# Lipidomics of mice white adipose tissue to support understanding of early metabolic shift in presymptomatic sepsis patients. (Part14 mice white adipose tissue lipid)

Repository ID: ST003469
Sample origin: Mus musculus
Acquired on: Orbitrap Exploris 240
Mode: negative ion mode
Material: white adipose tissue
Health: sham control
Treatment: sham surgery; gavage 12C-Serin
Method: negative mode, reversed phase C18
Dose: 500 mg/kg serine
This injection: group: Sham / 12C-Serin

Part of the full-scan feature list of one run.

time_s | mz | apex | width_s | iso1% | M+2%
893 | 1338.269 | 4.3e5 | 16 | 98 | 77
893 | 1337.268 | 3.1e5 | 17 | - | -
894 | 684.606 | 1.5e5 | 4 | 50 | 43
894 | 1442.190 | 1.5e5 | 22 | - | -
894 | 1439.193 | 1.3e5 | 22 | - | -
894 | 711.626 | 1.1e5 | 4 | 45 | -
897 | 261.892 | 2.3e5 | 9 | - | -
897 | 219.845 | 2.5e5 | 9 | - | -
897 | 207.837 | 2.5e5 | 8 | - | -
897 | 215.868 | 1.7e5 | 9 | - | -
897 | 221.842 | 1.6e5 | 9 | - | -
897 | 1225.227 | 1.1e5 | 5 | - | -
897 | 1243.277 | 1.0e5 | 3 | 66 | 47
897 | 219.892 | 9.5e4 | 8 | - | -
897 | 297.869 | 8.8e4 | 8 | - | -
898 | 1098.202 | 1.6e5 | 5 | - | -
898 | 1301.244 | 1.1e5 | 5 | 121 | -
898 | 221.889 | 1.0e5 | 8 | - | -
898 | 1100.201 | 9.9e4 | 5 | - | -
898 | 494.106 | 9.4e4 | 8 | - | -
898 | 461.116 | 9.1e4 | 11 | 39 | 31
899 | 263.889 | 1.5e5 | 9 | - | -
899 | 229.921 | 1.4e5 | 9 | - | -
899 | 502.138 | 1.4e5 | 9 | 31 | -
899 | 1380.226 | 9.5e4 | 5 | 97 | -
899 | 205.840 | 2.4e5 | 8 | - | -
899 | 1372.195 | 1.9e5 | 3 | 88 | 72
899 | 1370.198 | 1.2e5 | 3 | 114 | -
899 | 231.918 | 1.1e5 | 9 | - | -
900 | 303.939 | 1.3e5 | 8 | - | -
900 | 217.866 | 1.2e5 | 9 | - | -
901 | 504.135 | 9.5e4 | 9 | - | -
903 | 743.139 | 2.1e5 | 9 | - | -
903 | 744.139 | 1.8e5 | 8 | 76 | -
904 | 239.060 | 5.7e5 | 4 | - | -
904 | 313.078 | 3.9e5 | 4 | 26 | 15
904 | 224.027 | 2.7e5 | 4 | - | -
904 | 297.047 | 2.4e5 | 4 | - | -
904 | 225.025 | 2.1e5 | 3 | - | -
904 | 1278.302 | 1.0e5 | 7 | 88 | 90
904 | 776.433 | 8.9e4 | 4 | 50 | -
908 | 219.892 | 9.9e4 | 7 | - | -
909 | 303.939 | 1.2e5 | 8 | - | -
909 | 215.868 | 1.6e5 | 8 | - | -
909 | 221.842 | 1.5e5 | 9 | - | -
909 | 263.889 | 1.5e5 | 9 | - | -
909 | 217.865 | 1.1e5 | 9 | - | -
910 | 205.840 | 2.3e5 | 8 | - | -
910 | 261.892 | 2.2e5 | 9 | - | -
910 | 229.921 | 1.5e5 | 9 | - | -
910 | 504.135 | 9.6e4 | 9 | 28 | 19
910 | 231.918 | 9.3e4 | 9 | - | -
911 | 207.837 | 2.2e5 | 8 | - | -
911 | 502.138 | 1.4e5 | 9 | - | -
911 | 297.869 | 8.9e4 | 9 | - | -
911 | 221.889 | 8.8e4 | 9 | - | -
912 | 1446.211 | 1.2e5 | 3 | 87 | 69
913 | 1447.965 | 2.6e5 | 5 | 90 | 39
915 | 224.027 | 1.8e5 | 4 | - | -
915 | 225.025 | 1.5e5 | 3 | - | -
915 | 297.047 | 1.5e5 | 4 | - | -
920 | 205.840 | 2.3e5 | 7 | - | -
920 | 219.892 | 1.0e5 | 7 | - | -
921 | 207.837 | 2.3e5 | 7 | - | -
921 | 299.866 | 9.0e4 | 7 | - | -
921 | 221.889 | 8.7e4 | 7 | - | -
922 | 303.939 | 1.2e5 | 7 | - | -
925 | 224.027 | 1.2e5 | 4 | - | -
925 | 297.047 | 1.1e5 | 4 | - | -
925 | 225.025 | 9.4e4 | 3 | - | -
927 | 1449.981 | 9.7e4 | 5 | 81 | 44
929 | 768.708 | 8.9e4 | 7 | 59 | -
934 | 223.028 | 6.9e5 | 4 | - | -
952 | 223.028 | 5.1e5 | 5 | - | -
962 | 303.939 | 9.4e4 | 10 | - | -
963 | 261.892 | 3.0e5 | 314 | - | -
963 | 504.135 | 1.4e5 | 263 | - | -
967 | 362.941 | 1.5e5 | 245 | 18 | 23
968 | 294.953 | 1.7e5 | 116 | - | -
968 | 299.866 | 1.2e5 | 218 | - | -
968 | 210.950 | 1.1e5 | 10 | - | -
969 | 205.840 | 3.8e5 | 14 | - | -
969 | 219.845 | 2.8e5 | 34 | - | -
969 | 226.966 | 2.4e5 | 32 | 13 | 18
969 | 221.025 | 2.3e5 | 12 | 8 | -
969 | 229.921 | 1.9e5 | 114 | - | -
969 | 221.889 | 1.5e5 | 13 | - | -
969 | 219.892 | 1.4e5 | 9 | - | -
969 | 231.918 | 1.4e5 | 83 | - | -
969 | 297.869 | 1.2e5 | 240 | - | -
969 | 299.002 | 1.1e5 | 76 | - | -
969 | 308.907 | 9.4e4 | 56 | - | -
970 | 207.837 | 3.9e5 | 13 | - | -
970 | 221.842 | 1.8e5 | 75 | - | -
970 | 256.955 | 9.1e4 | 10 | - | -
970 | 239.903 | 8.7e4 | 13 | - | -
978 | 303.939 | 1.1e5 | 10 | - | -
984 | 229.874 | 8.9e4 | 11 | - | -
984 | 491.359 | 1.5e5 | 33 | 37 | -
984 | 877.662 | 1.1e5 | 12 | 73 | -
